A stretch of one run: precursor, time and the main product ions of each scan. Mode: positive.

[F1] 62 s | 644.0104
[
120.0033/10
446.8819/10
466.7932/9
543.8209/10
545.7888/11
562.0142/8
582.0627/10
602.0317/29
603.0305/7
637.9832/12
639.8629/8
639.9786/16
641.0049/7
644.0121/100
]

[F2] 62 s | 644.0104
[
313.1051/10
330.0054/10
330.9886/7
372.8455/8
396.9518/8
441.9953/11
496.7176/8
563.9940/12
591.5939/7
602.0235/50
603.0220/12
619.9630/9
639.9150/7
644.0104/100
]

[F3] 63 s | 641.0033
[
301.0221/13
330.8601/6
435.3275/6
473.8193/10
486.7683/6
486.9379/14
540.0223/5
569.9202/6
582.0170/14
602.0293/100
603.0210/6
618.0677/6
622.0425/5
640.9991/33
]

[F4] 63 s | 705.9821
[
333.8800/12
351.9718/17
435.7529/15
521.0275/15
602.0156/62
619.9586/28
623.0322/12
638.9708/12
639.9714/12
644.0171/100
645.0092/26
645.1395/22
685.9601/13
705.9771/99
]

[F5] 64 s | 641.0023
[
300.9879/9
317.9964/6
328.9780/6
451.9348/6
478.9894/6
537.9843/5
561.9977/11
582.0325/6
601.1505/5
602.0247/100
603.0128/5
603.0476/6
604.0277/7
641.0090/17
]

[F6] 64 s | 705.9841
[
337.1010/11
375.0370/18
442.7581/13
494.9578/10
602.0248/35
603.0023/13
603.0329/22
612.9874/10
622.0380/11
628.8476/9
644.0143/100
645.0114/12
687.0526/8
705.9757/95
]

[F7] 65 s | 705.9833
[
188.9149/10
336.9441/11
351.9940/14
444.8202/11
453.9898/11
517.9750/10
562.0167/10
601.9581/12
602.0435/16
603.0386/12
603.0691/11
622.0417/30
644.0149/92
705.9832/100
]

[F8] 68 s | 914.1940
[
291.1479/7
292.1558/5
293.0991/8
293.1718/100
293.2757/5
294.1826/20
294.2100/5
302.0927/8
434.0285/5
462.1815/5
515.9306/5
551.0721/5
644.0113/16
644.0562/8
]

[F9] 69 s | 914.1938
[
147.0048/6
234.0107/10
274.0575/7
291.1593/10
293.1735/100
294.1772/28
295.2576/8
604.7718/7
644.0149/18
645.0038/9
645.0401/7
719.7074/5
724.9814/7
810.0089/5
]

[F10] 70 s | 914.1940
[
229.9077/9
291.1573/17
293.1698/100
293.2475/8
294.1721/32
593.0226/4
606.7494/6
609.9136/6
644.0008/19
644.9953/9
683.9337/5
705.0486/5
720.0191/7
847.6862/6
]

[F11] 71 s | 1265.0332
[
275.1205/13
287.0995/7
294.1773/11
407.0444/8
556.1116/5
644.0085/100
644.2506/8
645.0128/31
807.2639/8
903.7161/5
998.4302/4
1076.9069/7
1080.5093/5
1183.6587/12
]

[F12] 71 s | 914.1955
[
214.8609/8
291.1553/14
292.8918/7
293.1733/100
293.3406/15
294.1733/30
313.1873/10
482.0361/9
644.0102/23
645.0070/22
702.6046/8
754.9206/8
794.7033/7
834.6111/9
]

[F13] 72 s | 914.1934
[
228.9452/9
244.9275/10
291.1519/12
293.1696/100
293.2234/10
294.1767/23
294.9690/9
312.9680/8
496.9892/8
644.0160/29
645.0145/9
650.6132/10
656.6080/11
815.9591/10
]

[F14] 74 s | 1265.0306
[
570.6897/15
644.0211/100
644.1243/8
645.0172/32
679.1233/10
715.7358/5
754.3174/8
853.3162/9
854.0951/8
889.0732/6
1030.9824/5
1042.9310/13
1050.9216/10
1174.2729/6
]

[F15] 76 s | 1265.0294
[
276.9541/13
326.1251/10
509.7496/7
543.9591/8
567.7017/8
578.3293/10
643.9328/11
644.0106/100
644.9967/15
645.0276/21
1083.4049/7
1086.9639/9
1127.8423/8
1137.3783/8
]

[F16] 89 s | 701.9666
[
158.0091/12
190.0489/10
298.9110/13
343.0003/12
536.8525/12
553.0901/11
574.7999/7
580.9062/8
602.0327/16
643.7823/9
644.0115/100
645.0047/16
646.0308/7
677.9782/15
]

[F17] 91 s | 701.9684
[
275.0072/12
311.2436/16
442.1705/13
538.0060/11
542.0182/14
575.0353/12
582.0391/12
601.9497/16
602.0217/22
619.9847/11
644.0214/100
644.2943/14
659.9813/21
678.0083/11
]

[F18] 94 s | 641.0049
[
129.9886/10
387.0247/9
393.9612/9
435.9871/6
484.7646/6
484.8296/7
513.1746/6
536.7516/8
540.0304/14
581.9350/7
602.0184/100
602.0893/6
622.0400/13
641.0029/17
]

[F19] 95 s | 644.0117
[
127.9896/15
248.9682/15
250.9057/8
312.9290/9
316.9365/10
331.9697/15
368.8100/9
378.9551/13
455.9768/12
518.0051/11
575.1232/9
602.0304/57
603.0074/11
644.0142/100
]

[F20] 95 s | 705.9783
[
356.9667/8
434.7480/9
435.9890/21
457.9846/10
538.0056/8
539.9982/8
590.7552/12
602.0186/43
644.0064/38
645.0063/16
659.9493/11
665.9711/8
685.9702/9
705.9733/100
]

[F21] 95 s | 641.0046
[
339.2133/5
352.9407/12
371.9565/8
386.8420/7
518.0057/5
536.7390/5
540.0066/13
540.9667/5
559.7378/15
582.0524/15
602.0303/100
603.0258/37
634.6752/7
641.0040/36
]

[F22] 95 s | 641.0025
[
164.9594/8
280.9782/9
330.0096/9
341.9052/9
404.2095/11
427.9132/9
428.8832/8
500.0016/10
581.1091/9
582.0245/8
602.0246/100
603.0287/15
604.0399/8
640.9951/28
]

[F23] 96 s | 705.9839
[
176.0616/13
227.9839/15
355.0673/10
478.7643/10
538.0173/12
593.9598/14
601.9809/11
602.0303/44
603.0444/13
622.0211/14
622.0991/10
644.0106/100
679.9727/13
685.9714/14
]

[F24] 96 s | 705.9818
[
350.9442/16
434.7637/10
492.7185/11
497.9957/15
553.9382/10
582.0103/26
602.0222/100
613.6924/10
644.0170/92
644.9113/10
645.0140/19
677.9948/10
690.0429/12
705.9823/51
]

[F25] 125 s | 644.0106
[
319.9984/10
398.9764/11
479.9606/11
499.9757/9
520.0067/11
521.9891/14
534.7713/10
561.9996/9
582.0084/9
595.9656/10
602.0273/100
603.0230/21
617.9596/8
644.0079/67
]

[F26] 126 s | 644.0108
[
311.9403/14
323.9858/12
351.9808/13
455.9778/20
466.9252/10
484.8346/13
553.9333/10
561.9971/14
601.9728/9
602.0240/49
603.0364/16
604.9674/9
639.9679/17
644.0062/100
]

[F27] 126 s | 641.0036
[
272.0297/9
429.0814/11
487.1247/9
517.8984/13
526.4993/8
537.9979/15
540.0058/8
599.9658/8
601.9453/11
602.0179/100
603.0197/20
619.9649/9
630.9849/16
640.9956/39
]

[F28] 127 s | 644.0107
[
309.9942/11
313.9459/14
335.0380/11
397.9657/9
455.9801/11
470.8420/11
518.0018/14
562.0078/11
582.0159/19
582.0496/15
602.0184/51
603.0324/13
617.9833/11
644.0110/100
]

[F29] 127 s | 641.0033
[
289.9895/13
300.9805/17
304.8662/8
308.7185/11
382.0275/10
454.8961/8
455.9679/9
468.7531/16
519.0043/12
540.0156/10
602.0224/100
603.0168/16
619.9666/8
640.9956/26
]

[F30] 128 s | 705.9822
[
362.8659/9
421.1524/9
477.9835/12
582.0290/17
602.0182/36
602.0625/11
603.0310/11
638.0868/13
639.9703/12
644.0121/49
644.9525/11
659.9965/15
660.6734/8
705.9834/100
]

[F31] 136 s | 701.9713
[
477.9735/11
526.8005/14
577.8895/9
582.0117/7
601.9631/14
602.0266/28
622.0290/9
640.9880/6
644.0054/100
648.5226/5
659.9582/11
666.9611/7
685.9945/4
]

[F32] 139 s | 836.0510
[
180.8882/14
200.8490/10
215.0267/100
215.0543/18
216.0259/13
217.0236/18
250.9437/11
476.9617/9
488.8164/11
508.8876/10
517.9432/12
595.7833/10
644.0098/12
663.1902/10
]

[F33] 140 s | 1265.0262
[
301.2093/9
336.7523/11
353.2916/10
541.0128/12
597.8767/10
623.0137/14
644.0178/100
644.1334/11
645.0072/26
819.4009/10
1006.6371/14
1017.3275/13
1090.7161/9
1198.7665/11
]

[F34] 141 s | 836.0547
[
112.0192/12
215.0287/100
217.0318/9
218.2064/10
291.1477/14
359.0558/9
466.7321/8
550.0084/9
563.8382/9
600.6964/11
609.6504/9
635.9471/8
644.0068/14
675.9687/9
]

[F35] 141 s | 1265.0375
[
267.1140/18
534.6529/10
546.6858/9
596.8039/10
629.8300/13
644.0046/100
645.0103/46
660.9971/12
662.9565/12
817.3660/17
865.6308/14
865.8683/9
1114.1699/18
1134.9762/12
]

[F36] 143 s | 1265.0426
[
482.7608/7
518.6909/9
604.9743/7
622.0316/10
644.0098/100
645.0297/31
646.0125/7
827.5723/8
854.3547/13
892.7599/6
944.2426/9
1016.6149/10
1076.4465/8
1185.7666/6
]

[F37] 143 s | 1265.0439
[
165.0730/7
330.2472/11
377.9356/6
543.7305/9
553.7464/7
622.0224/11
643.9402/6
644.0073/100
645.0100/25
880.2526/11
951.2268/9
1016.4102/6
1078.5486/9
1100.0985/8
]

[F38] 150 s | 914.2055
[
222.8975/5
254.8644/7
254.9231/4
273.0070/4
290.1810/4
291.1530/73
291.9323/5
292.1566/8
293.1688/100
294.1770/11
295.1868/6
644.0005/55
645.0046/6
693.0512/7
]

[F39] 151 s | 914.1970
[
276.1670/4
291.1552/39
292.1620/8
293.1394/5
293.1714/100
294.1726/26
295.1787/5
360.0101/4
581.6970/5
622.0717/4
644.0096/64
645.0162/7
698.8947/5
704.6516/4
]

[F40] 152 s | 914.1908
[
189.0895/5
236.0298/5
291.1527/30
293.1715/100
294.1761/24
301.0676/5
476.4649/6
488.9949/6
500.0977/5
508.9776/4
644.0160/52
645.0265/10
677.9930/6
715.9639/5
]

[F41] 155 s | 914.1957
[
248.8873/8
279.0822/7
288.8648/5
293.1183/10
293.1696/100
294.1818/22
296.1726/5
301.0811/5
329.0590/7
621.1765/6
643.9719/5
644.0374/8
805.2313/5
898.4976/6
]

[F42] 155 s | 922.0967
[
272.9820/6
295.1969/4
301.0736/100
302.0751/20
323.0466/7
445.5209/5
462.0790/6
547.4320/5
583.5714/5
585.4828/5
587.9261/5
612.0978/4
644.0040/13
798.4789/8
]

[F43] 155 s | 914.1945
[
293.1709/100
294.1739/17
295.1845/3
644.0102/13
645.0126/2
]

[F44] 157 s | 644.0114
[
253.1281/14
393.9759/13
499.0098/14
515.0843/16
518.0033/24
537.9910/18
539.5844/15
562.0176/16
582.0098/26
602.0148/100
602.9991/13
603.0350/22
639.9485/20
644.0156/64
]

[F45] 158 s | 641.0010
[
158.1060/9
289.9836/12
365.0856/15
367.1962/10
416.0626/11
455.9875/18
477.9983/13
527.6731/13
569.9775/10
582.0372/10
602.0199/100
602.0853/14
603.0132/20
641.0066/22
]

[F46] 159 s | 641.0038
[
239.0710/15
257.0305/17
345.0885/16
371.9648/23
373.9611/15
382.0092/15
413.9680/17
502.9663/14
518.0048/14
541.9833/16
582.0140/24
601.9651/18
602.0298/100
603.0222/31
]

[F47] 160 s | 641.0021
[
182.0937/15
247.9994/10
251.0218/12
310.1711/12
377.8874/10
385.0841/10
393.1109/11
455.0707/10
455.9982/11
522.1790/10
602.0254/100
603.0346/16
622.0160/14
641.0106/28
]

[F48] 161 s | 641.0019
[
212.9179/9
455.9825/17
461.1471/8
462.9395/9
463.3081/8
486.9877/7
522.0228/7
547.0274/7
579.0005/8
582.0324/9
602.0229/100
603.0254/16
622.0228/8
640.9966/15
]

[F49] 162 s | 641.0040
[
302.9771/12
309.1241/9
435.9783/13
438.9373/8
477.9801/11
482.1863/14
516.5823/10
518.0621/9
542.0052/8
546.1066/8
546.9334/10
582.0176/9
602.0190/100
603.0291/21
]

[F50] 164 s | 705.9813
[
180.8838/13
195.1164/13
448.0437/11
477.1332/12
484.0413/14
530.1434/17
582.0133/11
602.0212/84
603.0313/21
622.0518/14
641.0364/14
644.0073/100
645.0026/18
705.9763/47
]

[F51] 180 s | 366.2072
[
133.0560/12
148.0768/29
151.1814/18
166.0671/11
208.0965/100
209.0915/14
213.1169/20
234.1363/14
279.1448/22
281.1584/13
284.2956/11
309.1465/28
310.1753/19
359.2538/11
]

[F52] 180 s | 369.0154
[
109.0648/16
116.0608/15
138.0586/13
172.9514/13
208.0967/100
209.0989/16
220.1097/15
233.1490/14
246.9696/12
251.1562/14
269.1197/12
276.0068/14
309.1555/22
349.0548/12
]

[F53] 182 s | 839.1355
[
217.9276/6
218.0842/11
218.1142/100
218.1537/9
219.1032/6
219.1225/11
287.0157/7
412.7972/6
436.1150/6
534.0906/7
602.0345/6
607.1078/5
622.0510/6
666.9791/6
]

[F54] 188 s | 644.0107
[
209.0692/9
233.0302/9
310.1924/13
435.9820/10
439.9473/11
460.9937/10
475.9818/12
518.0139/14
582.0046/17
583.0284/10
601.9750/12
602.0251/97
639.9778/23
644.0147/100
]

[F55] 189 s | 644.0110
[
213.1343/17
279.9753/12
282.9222/15
413.9755/23
476.0099/16
486.0010/11
513.0948/15
581.9603/17
582.0056/21
583.0026/12
602.0297/100
603.0301/14
639.9727/10
644.0119/96
]

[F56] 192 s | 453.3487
[
100.1109/24
139.0836/18
145.1107/22
182.1548/29
182.1858/17
192.1388/18
209.1614/100
210.1445/69
211.1493/18
226.1886/31
326.2668/28
327.2834/18
354.1801/20
435.3346/80
]

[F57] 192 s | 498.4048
[
100.1091/8
182.1514/6
209.1626/17
210.1464/20
226.1878/6
227.1515/4
326.2582/5
326.2838/10
363.1700/5
435.3285/33
436.3307/6
453.3365/100
454.2081/5
454.3424/16
]

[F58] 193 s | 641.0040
[
307.1711/7
329.9930/7
342.0185/6
379.9350/6
437.9045/6
491.0901/6
538.0026/5
582.0343/6
582.1011/6
602.0200/100
602.9361/7
603.0312/15
638.9613/7
640.9997/9
]

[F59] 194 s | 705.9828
[
97.0262/19
272.8254/16
399.1610/13
442.2274/14
455.9944/14
545.0087/16
582.0054/13
597.0057/15
602.0366/39
621.7475/14
643.9425/16
644.0103/100
644.1156/14
705.9841/32
]

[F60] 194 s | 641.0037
[
220.9351/7
270.9757/6
310.9876/7
333.2480/6
421.0362/6
478.9836/6
480.1143/6
517.9942/8
520.0002/6
524.1799/5
602.0232/100
603.0213/24
620.9756/7
640.9989/18
]

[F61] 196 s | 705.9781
[
288.0250/11
347.9231/20
366.9858/16
421.9797/11
432.1394/13
434.6618/12
512.2183/12
602.0205/33
603.0117/12
606.9946/10
622.0081/14
644.0085/100
665.9879/11
685.9850/14
]

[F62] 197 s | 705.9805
[
158.1156/16
211.0532/18
294.9551/21
387.9898/16
476.0107/19
549.9451/17
564.5616/21
602.0227/68
603.1344/20
622.0228/18
643.9958/100
685.9655/24
686.9771/17
705.9791/43
]

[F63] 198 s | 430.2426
[
99.0402/12
115.0367/23
123.1148/37
125.0586/8
144.0731/10
159.0617/27
160.0661/9
166.0435/9
173.0782/9
216.1243/100
217.1261/7
242.1272/7
326.1652/10
331.2065/7
]

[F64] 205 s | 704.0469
[
301.1095/14
321.1824/19
346.1938/12
358.7958/12
359.2377/13
472.1037/17
496.8677/17
497.1541/18
502.8887/15
582.6431/12
602.0151/23
644.0120/100
644.1094/12
685.9808/31
]

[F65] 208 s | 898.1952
[
218.1168/21
219.1156/6
219.1353/3
275.1671/3
277.1763/100
278.1327/9
278.1783/19
279.1266/2
279.1935/5
477.0488/2
484.9838/3
643.7932/2
644.0099/12
704.8040/2
]

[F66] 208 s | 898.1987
[
218.1139/6
277.1298/2
277.1775/100
278.1332/6
278.1829/19
279.1841/4
644.0124/19
]

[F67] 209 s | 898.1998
[
107.0865/3
218.1048/2
218.1270/2
260.1181/3
273.1459/2
277.0995/5
277.1773/100
278.1290/4
278.1785/22
279.1401/3
279.1900/7
644.0097/27
645.0224/2
]

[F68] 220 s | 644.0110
[
161.0690/12
168.9697/10
269.9865/10
275.0172/8
455.9976/10
524.7986/10
544.0046/8
583.0327/9
584.0037/8
602.0258/56
603.0188/24
637.9949/11
639.9577/9
644.0117/100
]

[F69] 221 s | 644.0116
[
262.9188/12
334.8452/13
394.1773/11
437.9723/11
439.1964/12
470.0871/13
492.1215/13
539.1917/13
582.0213/22
602.0168/76
602.0685/11
609.2543/12
622.0322/12
644.0081/100
]

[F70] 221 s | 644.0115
[
181.1299/10
208.9670/13
255.9970/14
294.2001/14
371.9660/10
399.0096/12
539.9899/13
561.9946/11
579.9409/10
602.0252/73
622.0582/10
624.0055/15
641.3877/10
644.0092/100
]

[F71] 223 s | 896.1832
[
265.0281/12
275.1612/97
275.2407/15
276.1658/13
277.1793/31
278.8476/12
285.0201/12
561.5516/11
634.9344/12
644.0211/100
645.0065/17
686.9164/12
741.3577/11
800.0734/11
]

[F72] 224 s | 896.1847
[
248.9161/12
275.1063/13
275.1595/59
277.1756/100
278.1870/12
391.0300/14
441.8610/12
453.6501/14
493.5510/13
589.0258/19
644.0054/90
645.0256/21
697.9389/17
759.0216/13
]

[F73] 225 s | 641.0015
[
167.0179/19
214.1584/21
242.8891/19
250.9699/25
413.9442/23
414.1274/21
450.0041/19
484.9976/30
486.7929/19
531.0325/21
539.9935/22
582.0044/28
602.0241/100
603.0334/28
]

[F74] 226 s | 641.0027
[
182.0657/28
221.0827/26
231.8950/18
343.1965/20
373.9683/19
414.9583/21
416.0589/27
425.1484/18
439.9941/22
455.9995/20
510.8539/23
601.9644/42
602.0234/100
603.0079/27
]

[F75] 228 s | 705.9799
[
156.0687/20
224.0938/13
270.8837/18
390.9027/14
431.0152/14
458.0761/16
474.8300/18
514.9265/14
529.0947/14
601.9722/16
602.0206/26
642.3859/15
644.0081/100
684.3558/14
]

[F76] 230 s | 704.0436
[
182.9058/19
192.0627/10
476.9423/12
480.7486/13
485.1526/10
602.0439/13
633.9495/12
644.0128/100
645.0118/15
645.9316/13
665.9744/10
679.9922/11
682.3543/11
700.3558/12
]

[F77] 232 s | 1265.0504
[
199.0890/19
220.9238/17
443.0800/11
481.1934/14
580.8710/12
582.7936/10
644.0174/100
645.0154/35
670.8917/10
744.0588/14
750.3306/10
820.4886/11
1146.5286/10
1194.9166/11
]

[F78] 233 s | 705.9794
[
290.1530/16
383.8287/16
472.8058/20
488.1864/15
523.0067/18
539.0848/16
539.1959/14
582.0092/28
602.0182/53
604.9163/14
627.0060/16
644.0155/100
646.0094/14
705.9785/42
]

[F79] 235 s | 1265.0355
[
398.2294/12
411.1766/10
523.6447/10
541.2167/10
619.5748/10
643.9195/9
644.0074/100
644.0872/17
692.9769/10
787.3005/11
915.9396/13
1015.6636/9
1092.6710/14
1132.6986/10
]

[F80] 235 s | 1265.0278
[
173.0715/13
420.9775/12
504.1841/12
584.7664/11
643.9398/9
644.0137/100
644.1463/9
645.0106/10
723.6989/14
851.7996/9
998.1783/12
1055.8976/9
1064.2037/10
1097.3763/10
]

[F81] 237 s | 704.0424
[
128.9515/13
166.0827/13
170.0727/17
218.9177/12
247.0529/18
405.1078/14
449.1164/12
523.0504/19
551.1882/12
559.4589/12
622.0420/29
644.0024/100
645.0325/14
695.9506/17
]

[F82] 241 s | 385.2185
[
110.0383/10
132.9832/9
155.0525/9
168.8669/10
171.9212/14
186.0472/11
196.0928/19
214.9278/10
218.9539/12
240.0546/10
260.0564/6
268.8700/11
367.1788/9
385.2180/100
]

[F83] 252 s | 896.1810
[
275.1594/100
276.1642/19
294.9406/8
445.2023/8
473.0397/8
487.0390/10
487.2665/7
506.8436/7
580.8958/7
584.8741/6
598.9017/6
644.0085/14
677.6475/11
715.9413/9
]

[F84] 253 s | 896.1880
[
177.1072/10
192.9564/10
265.1361/11
275.1623/100
276.1625/26
278.8883/9
298.9828/15
576.9899/9
644.0109/29
659.7518/10
686.9773/10
713.0967/11
722.7058/10
757.1722/9
]

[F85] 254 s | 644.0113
[
169.1351/9
185.0981/10
310.8877/9
411.0746/8
500.0136/8
517.9946/15
520.0098/10
523.2603/9
580.0603/9
582.0169/13
602.0240/37
619.9619/11
639.9622/14
644.0100/100
]

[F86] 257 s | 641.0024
[
144.1004/13
276.9698/13
283.1624/15
294.0739/10
320.0833/10
472.2465/11
512.8037/12
546.7693/10
602.0197/100
603.0179/24
603.1699/15
609.0580/13
622.0419/11
640.9945/37
]

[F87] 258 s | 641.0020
[
158.1137/20
188.0377/18
261.0942/21
400.9570/19
462.9985/25
492.8367/19
518.0140/20
540.0085/20
556.1194/24
581.9844/19
602.0237/100
603.0307/41
604.0257/28
631.0018/29
]

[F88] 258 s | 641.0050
[
218.9953/11
231.0590/10
266.1621/10
315.9975/11
329.9571/11
361.0128/12
393.9761/15
420.0110/11
490.8655/11
502.1136/11
602.0201/100
603.0321/31
625.9280/11
634.1230/10
]

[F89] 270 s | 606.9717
[
124.0819/16
131.0714/9
133.0859/100
142.0859/10
144.0767/9
159.0948/10
168.1020/33
177.1094/36
251.1237/9
256.1615/9
360.2059/9
463.2512/8
523.2571/8
525.3026/15
]

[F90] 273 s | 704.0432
[
98.0696/30
117.0930/41
124.0695/21
133.0836/69
144.0755/21
177.1131/28
220.0945/20
221.1221/18
298.2055/18
360.8777/18
602.0136/28
622.0205/18
644.0132/100
658.2507/22
]

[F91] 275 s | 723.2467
[
102.0678/15
107.0877/13
124.0822/32
133.0838/100
146.0899/9
157.0861/9
166.0903/9
168.1128/9
177.1129/19
221.1354/21
260.9214/10
279.1123/10
402.1954/9
641.0010/9
]

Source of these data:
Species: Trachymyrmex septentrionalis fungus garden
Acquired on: maXis
Study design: Fungus gardens of the ant Trachymyrmex septentrionalis were extracted and profiled by LC-MS/MS for metabolomics. Samples are numbered fungus garden extracts with no explicit treatment groups, alongside methanol blanks and standard mixes.
Material: fungus garden
Method: C18 UHPLC, maXis Q-TOF ESI
Extract: DCM:MeOH 2:1
Study: 20180213 NSF FGA metadata MassIVE
Tags: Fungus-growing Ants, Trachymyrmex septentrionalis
